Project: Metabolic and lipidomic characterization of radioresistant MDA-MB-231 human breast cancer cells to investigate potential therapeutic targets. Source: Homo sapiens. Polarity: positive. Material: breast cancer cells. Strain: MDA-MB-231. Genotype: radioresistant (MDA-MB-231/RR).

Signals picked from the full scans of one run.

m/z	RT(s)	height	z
1035.3	1	3.2e4	-
758.2	1	2.6e4	-
575.8	1	2.0e4	-
592.9	1	2.9e4	-
615.3	2	2.4e4	-
610.8	2	4.1e4	-
613.7	2	2.4e4	-
584.4	2	2.3e4	-
808.9	2	2.0e4	-
733.9	2	2.1e4	-
598.6	2	2.4e4	-
798.7	3	2.9e4	-
823.0	3	3.3e4	-
1034.6	3	2.6e4	-
687.1	3	2.2e4	-
704.1	3	2.1e4	-
1033.1	3	2.5e4	-
1026.5	3	2.4e4	-
897.2	3	2.1e4	-
827.2	3	2.1e4	-
1057.4	3	2.0e4	-
758.1	3	3.2e4	-
733.2	3	2.5e4	-
795.9	3	2.1e4	-
649.0	3	2.0e4	-
750.3	3	2.0e4	-
895.3	3	4.0e4	-
627.0	3	2.7e4	1
747.5	3	2.2e4	-
1008.3	3	2.1e4	-
677.0	3	2.0e4	-
642.7	3	2.0e4	-
836.1	3	1.9e4	1
563.1	4	3.6e4	-
1169.6	4	2.1e4	-
579.2	4	2.1e4	-
809.9	4	2.0e4	-
720.3	4	3.6e4	-
797.4	4	3.0e4	-
1034.8	4	2.4e4	-
757.9	4	2.9e4	-
744.3	4	2.8e4	-
772.8	4	2.3e4	-
824.4	4	2.2e4	-
1019.2	4	2.1e4	1
812.3	4	2.0e4	-
606.6	4	2.0e4	-
752.6	4	3.4e4	-
816.4	4	3.0e4	-
596.5	4	2.4e4	-
830.4	4	2.2e4	-
815.5	4	3.2e4	-
986.3	4	3.1e4	-
768.4	4	2.4e4	-
735.5	4	2.3e4	-
782.2	4	2.1e4	-
826.9	4	2.0e4	-
732.2	4	3.2e4	-
746.8	4	2.8e4	-
577.8	4	2.7e4	-
822.2	4	2.4e4	-
531.6	4	2.1e4	-
724.3	4	2.0e4	-
814.3	4	2.0e4	-
894.2	4	3.1e4	-
590.4	4	2.4e4	-
630.7	4	2.1e4	-
720.3	4	4.0e4	1
610.4	4	3.8e4	-
746.5	4	3.2e4	-
895.9	4	3.0e4	1
815.8	4	2.8e4	-
778.2	4	2.3e4	-
575.9	4	2.1e4	-
639.4	4	2.0e4	-
791.0	4	2.0e4	-
815.0	5	3.1e4	-
797.6	5	2.4e4	-
1019.5	5	2.2e4	1
896.2	5	3.7e4	1
830.8	5	2.0e4	-
641.7	5	1.9e4	-
985.2	5	3.3e4	-
820.8	5	3.2e4	1
734.5	5	3.1e4	-
703.6	5	2.8e4	-
827.5	5	2.5e4	-
1033.6	5	2.3e4	-
833.5	5	2.2e4	-
768.4	5	2.0e4	-
1044.1	5	1.9e4	1
785.7	5	3.7e4	-
596.0	5	2.9e4	-
686.0	5	2.9e4	-
814.5	5	2.6e4	-
1015.3	5	2.5e4	-
590.7	5	2.3e4	-
508.9	5	1.9e4	-
797.1	5	3.4e4	-
759.8	5	3.4e4	-
1034.2	5	2.7e4	-
1036.8	5	2.5e4	-
614.3	5	2.2e4	-
745.4	5	2.1e4	-
798.3	5	2.8e4	-
730.4	5	1.9e4	-
578.3	5	3.5e4	-
508.6	5	2.7e4	-
684.3	5	2.4e4	-
754.6	5	1.9e4	-
504.6	6	2.6e4	-
768.3	6	2.3e4	-
776.4	6	2.2e4	-
522.7	6	2.1e4	-
676.4	6	2.1e4	-
897.9	6	1.9e4	-
1009.7	6	3.7e4	-
814.9	6	3.5e4	-
825.2	6	2.9e4	-
806.1	6	2.5e4	1
824.1	6	2.4e4	-
835.2	6	2.2e4	-
773.1	6	2.2e4	-
1015.3	6	2.0e4	-
813.7	6	2.0e4	-
704.1	6	2.0e4	-
719.3	6	1.9e4	-
720.6	6	3.2e4	-
798.9	6	3.2e4	-
626.9	6	3.1e4	-
733.5	6	3.0e4	-
626.8	6	2.8e4	-
615.0	6	2.6e4	-
1070.1	6	2.5e4	-
1015.0	6	2.3e4	1
614.0	6	2.1e4	-
792.5	6	2.1e4	-
706.6	6	2.1e4	-
752.3	6	2.0e4	-
721.5	6	3.2e4	-
624.0	6	2.7e4	-
642.9	6	2.3e4	-
624.9	6	3.2e4	-
562.9	6	2.7e4	-
1028.1	6	1.9e4	-
592.5	6	3.7e4	-
563.1	6	3.3e4	-
822.6	6	3.0e4	-
641.1	6	2.8e4	-
777.2	6	2.5e4	-
598.8	6	2.5e4	-
831.4	6	2.4e4	-
733.1	6	2.2e4	-
677.0	6	2.1e4	-
616.8	6	2.1e4	-
783.4	6	2.1e4	-
676.6	6	2.0e4	-
598.3	6	2.0e4	-
609.4	6	3.3e4	-
1168.7	6	2.5e4	-
612.7	6	3.2e4	-
834.0	6	2.6e4	-
598.7	6	2.5e4	1
687.0	6	2.5e4	-
718.3	6	2.3e4	-
825.3	6	2.2e4	-
822.7	7	3.1e4	-
762.6	7	3.1e4	1
811.5	7	2.2e4	-
610.7	7	4.0e4	-
579.3	7	3.1e4	-
631.1	7	2.3e4	-
564.1	7	1.9e4	-
704.7	7	3.0e4	-
1035.6	7	2.8e4	-
686.2	7	2.5e4	-
625.8	7	2.3e4	-
986.3	7	3.0e4	-
835.4	7	2.5e4	-
794.3	7	2.5e4	-
590.7	7	2.1e4	-
842.9	7	2.0e4	-
1037.7	7	2.6e4	1
576.7	7	2.4e4	-
1038.4	7	2.2e4	-
484.8	7	2.1e4	-
1042.0	7	2.1e4	-
826.6	7	1.9e4	-
793.5	7	1.9e4	-
804.9	7	4.0e4	-
586.1	7	3.0e4	-
1033.5	7	2.6e4	-
746.5	7	3.4e4	1
834.9	7	2.2e4	-
614.4	7	2.1e4	-
579.6	7	2.3e4	-
822.3	7	2.2e4	-
642.1	7	2.2e4	-
843.5	7	1.9e4	-
811.4	7	1.9e4	-
